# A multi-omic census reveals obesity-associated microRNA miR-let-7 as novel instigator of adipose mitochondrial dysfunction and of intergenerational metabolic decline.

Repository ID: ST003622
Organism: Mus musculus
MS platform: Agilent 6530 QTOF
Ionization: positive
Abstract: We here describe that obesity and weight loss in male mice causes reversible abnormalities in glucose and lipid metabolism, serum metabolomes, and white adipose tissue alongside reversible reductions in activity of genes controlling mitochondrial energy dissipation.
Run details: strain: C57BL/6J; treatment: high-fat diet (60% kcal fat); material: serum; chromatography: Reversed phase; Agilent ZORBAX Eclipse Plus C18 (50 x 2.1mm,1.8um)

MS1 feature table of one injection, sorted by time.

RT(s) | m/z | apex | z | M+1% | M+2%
122 | 198.004 | 7.4e2 | - | - | -
122 | 314.135 | 1.3e3 | - | - | -
122 | 231.168 | 6.9e2 | - | - | -
122 | 317.136 | 8.8e2 | - | - | -
123 | 172.957 | 2.4e3 | - | - | -
123 | 136.054 | 2.0e3 | - | - | -
123 | 234.135 | 1.5e3 | - | - | -
123 | 223.071 | 1.9e3 | - | - | -
123 | 101.076 | 6.7e2 | - | - | -
124 | 186.074 | 1.5e3 | - | - | -
124 | 196.096 | 1.1e3 | - | - | -
124 | 154.969 | 9.0e2 | - | - | -
124 | 131.931 | 1.4e3 | - | - | -
124 | 130.047 | 1.3e3 | - | - | -
124 | 184.056 | 9.9e2 | - | - | -
124 | 314.132 | 7.4e2 | - | - | -
124 | 135.001 | 6.8e2 | - | - | -
124 | 139.965 | 7.5e2 | - | - | -
124 | 151.033 | 7.2e2 | - | - | -
124 | 133.927 | 6.8e2 | - | - | -
125 | 273.156 | 1.1e3 | - | - | -
125 | 163.059 | 8.1e2 | - | - | -
125 | 466.107 | 7.4e2 | - | - | -
125 | 200.001 | 2.3e3 | 1 | 17 | -
125 | 320.052 | 1.4e3 | - | - | -
125 | 185.040 | 1.1e3 | - | - | -
126 | 87.044 | 2.8e3 | - | - | -
126 | 329.010 | 2.1e3 | - | - | -
126 | 233.060 | 1.8e3 | - | - | -
126 | 149.020 | 1.6e3 | - | - | -
126 | 127.038 | 1.5e3 | - | - | -
126 | 105.055 | 1.0e3 | - | - | -
126 | 225.001 | 8.5e2 | - | - | -
126 | 313.042 | 3.1e3 | - | - | -
126 | 241.026 | 1.8e3 | - | - | -
126 | 335.027 | 1.5e3 | - | - | -
126 | 274.128 | 1.4e3 | - | - | -
126 | 90.508 | 7.9e2 | - | - | -
126 | 445.086 | 7.4e2 | - | - | -
126 | 216.047 | 1.2e3 | - | - | -
126 | 224.127 | 9.7e2 | - | - | -
126 | 188.050 | 9.5e2 | - | - | -
127 | 263.076 | 1.0e3 | - | - | -
127 | 289.067 | 1.8e3 | - | - | -
127 | 261.143 | 7.5e2 | - | - | -
127 | 121.140 | 4.0e3 | 1 | 10 | -
127 | 191.022 | 1.8e3 | - | - | -
127 | 311.047 | 1.3e3 | - | - | -
127 | 130.046 | 1.0e3 | - | - | -
127 | 186.077 | 8.8e2 | - | - | -
128 | 306.080 | 3.2e3 | - | - | -
128 | 289.071 | 1.4e3 | - | - | -
128 | 151.038 | 8.6e2 | - | - | -
128 | 119.088 | 7.0e2 | - | - | -
128 | 243.095 | 3.7e3 | - | - | -
128 | 511.177 | 1.1e3 | - | - | -
128 | 574.160 | 9.1e2 | - | - | -
128 | 241.155 | 8.9e2 | - | - | -
129 | 369.011 | 1.5e3 | - | - | -
129 | 142.962 | 7.2e2 | - | - | -
129 | 215.139 | 2.7e3 | - | - | -
129 | 204.124 | 9.6e2 | - | - | -
129 | 198.001 | 6.9e2 | - | - | -
129 | 408.149 | 3.9e3 | 1 | 23 | -
129 | 575.128 | 2.6e3 | 1 | 32 | -
129 | 308.050 | 1.2e3 | - | - | -
129 | 162.111 | 8.4e2 | - | - | -
130 | 159.026 | 2.4e3 | - | - | -
130 | 277.148 | 1.0e3 | - | - | -
130 | 353.042 | 9.6e2 | - | - | -
130 | 139.963 | 7.5e2 | - | - | -
130 | 144.061 | 9.9e2 | - | - | -
130 | 224.128 | 9.9e2 | - | - | -
130 | 374.168 | 9.1e2 | - | - | -
130 | 154.022 | 7.9e2 | - | - | -
130 | 404.129 | 2.7e3 | 1 | 21 | -
131 | 309.043 | 8.4e2 | - | - | -
131 | 139.965 | 1.0e3 | - | - | -
131 | 234.134 | 2.5e3 | - | - | -
131 | 167.014 | 1.4e3 | - | - | -
132 | 142.960 | 1.2e3 | - | - | -
132 | 116.978 | 8.8e2 | - | - | -
132 | 146.076 | 7.5e2 | - | - | -
132 | 159.970 | 6.8e2 | - | - | -
132 | 122.963 | 8.4e2 | - | - | -
132 | 164.075 | 2.7e3 | - | - | -
132 | 154.968 | 1.3e3 | - | - | -
132 | 195.992 | 8.4e2 | - | - | -
132 | 263.074 | 7.3e2 | - | - | -
132 | 183.987 | 7.2e2 | - | - | -
133 | 147.109 | 1.1e3 | - | - | -
133 | 138.966 | 7.8e2 | - | - | -
133 | 103.039 | 1.0e3 | - | - | -
133 | 109.076 | 7.4e2 | - | - | -
133 | 130.970 | 7.4e2 | - | - | -
133 | 959.966 | 8.1e2 | - | - | -
134 | 184.985 | 8.4e2 | - | - | -
134 | 131.930 | 1.5e3 | - | - | -
134 | 223.989 | 9.5e2 | - | - | -
134 | 128.069 | 7.0e2 | - | - | -
134 | 127.038 | 1.1e3 | - | - | -
134 | 154.975 | 9.5e2 | - | - | -
134 | 174.957 | 8.2e2 | - | - | -
134 | 185.040 | 6.7e2 | - | - | -
135 | 149.019 | 2.4e3 | - | - | -
135 | 188.050 | 1.3e3 | - | - | -
135 | 110.009 | 1.1e3 | - | - | -
135 | 181.988 | 8.6e2 | - | - | -
135 | 216.046 | 1.3e3 | - | - | -
135 | 156.045 | 1.0e3 | - | - | -
135 | 168.065 | 7.3e2 | - | - | -
136 | 147.076 | 1.3e3 | - | - | -
136 | 180.992 | 8.7e2 | - | - | -
136 | 110.014 | 8.4e2 | - | - | -
136 | 61.040 | 8.1e2 | - | - | -
136 | 194.117 | 8.7e2 | - | - | -
136 | 85.029 | 7.6e2 | - | - | -
136 | 224.998 | 6.9e2 | - | - | -
137 | 159.066 | 1.1e3 | - | - | -
137 | 240.121 | 1.1e3 | - | - | -
137 | 130.526 | 8.1e2 | - | - | -
137 | 419.312 | 7.2e2 | - | - | -
137 | 154.969 | 1.1e3 | - | - | -
137 | 307.048 | 9.3e2 | - | - | -
137 | 194.120 | 8.0e2 | - | - | -
138 | 129.056 | 1.3e3 | - | - | -
138 | 174.953 | 9.1e2 | - | - | -
138 | 152.023 | 7.1e2 | - | - | -
138 | 175.050 | 1.1e3 | - | - | -
138 | 156.042 | 9.5e2 | - | - | -
138 | 146.073 | 8.4e2 | - | - | -
138 | 269.087 | 7.3e2 | - | - | -
139 | 207.983 | 9.6e2 | - | - | -
139 | 147.108 | 8.1e2 | - | - | -
139 | 180.989 | 7.8e2 | - | - | -
139 | 135.101 | 2.1e3 | - | - | -
139 | 101.078 | 9.4e2 | - | - | -
139 | 234.950 | 7.4e2 | - | - | -
140 | 157.083 | 1.4e3 | - | - | -
140 | 117.088 | 1.1e3 | - | - | -
140 | 110.010 | 1.1e3 | - | - | -
140 | 96.961 | 7.3e2 | - | - | -
140 | 217.088 | 9.3e2 | - | - | -
140 | 392.142 | 7.0e2 | - | - | -
140 | 215.138 | 1.2e3 | - | - | -
140 | 235.090 | 9.5e2 | - | - | -
140 | 158.078 | 9.2e2 | - | - | -
140 | 354.212 | 8.3e2 | - | - | -
140 | 172.098 | 8.0e2 | - | - | -
141 | 243.134 | 3.6e3 | - | - | -
141 | 172.094 | 8.3e2 | - | - | -
141 | 464.081 | 3.2e3 | - | - | -
141 | 203.079 | 2.2e3 | - | - | -
141 | 183.986 | 8.8e2 | - | - | -
141 | 276.147 | 7.4e2 | - | - | -
142 | 145.048 | 2.0e3 | - | - | -
142 | 291.070 | 1.4e3 | - | - | -
142 | 144.102 | 1.4e3 | - | - | -
142 | 139.964 | 1.2e3 | - | - | -
142 | 441.297 | 7.3e2 | - | - | -
143 | 151.036 | 1.2e3 | - | - | -
143 | 225.000 | 9.5e2 | - | - | -
143 | 186.074 | 9.1e2 | - | - | -
143 | 159.968 | 7.8e2 | - | - | -
143 | 419.311 | 7.2e2 | - | - | -
143 | 274.127 | 2.7e3 | - | - | -
143 | 149.019 | 2.3e3 | - | - | -
143 | 188.050 | 1.7e3 | - | - | -
143 | 144.057 | 8.9e2 | - | - | -
144 | 233.060 | 1.5e3 | - | - | -
144 | 199.998 | 9.0e2 | - | - | -
144 | 266.027 | 7.1e2 | - | - | -
144 | 224.127 | 1.4e3 | - | - | -
144 | 189.009 | 9.3e2 | - | - | -
144 | 136.050 | 2.9e3 | - | - | -
144 | 216.045 | 1.4e3 | - | - | -
144 | 82.022 | 6.8e2 | - | - | -
144 | 90.007 | 6.8e2 | - | - | -
145 | 924.014 | 2.0e3 | - | - | -
145 | 203.055 | 1.4e3 | - | - | -
145 | 152.025 | 1.0e3 | - | - | -
145 | 68.994 | 8.6e2 | - | - | -
145 | 113.962 | 8.2e2 | - | - | -
145 | 262.166 | 7.6e2 | - | - | -
146 | 61.041 | 7.7e2 | - | - | -
146 | 181.988 | 8.7e2 | - | - | -
146 | 130.045 | 8.5e2 | - | - | -
146 | 149.986 | 7.6e2 | - | - | -
146 | 194.117 | 1.1e3 | - | - | -
147 | 156.046 | 1.7e3 | - | - | -
147 | 109.076 | 9.0e2 | - | - | -
147 | 182.083 | 8.7e2 | - | - | -
147 | 167.013 | 1.4e3 | - | - | -
147 | 190.105 | 9.4e2 | - | - | -
147 | 183.986 | 8.2e2 | - | - | -
147 | 204.122 | 7.5e2 | - | - | -
148 | 223.991 | 9.6e2 | - | - | -
148 | 263.078 | 8.3e2 | - | - | -
148 | 124.086 | 1.2e3 | - | - | -
148 | 181.985 | 7.8e2 | - | - | -
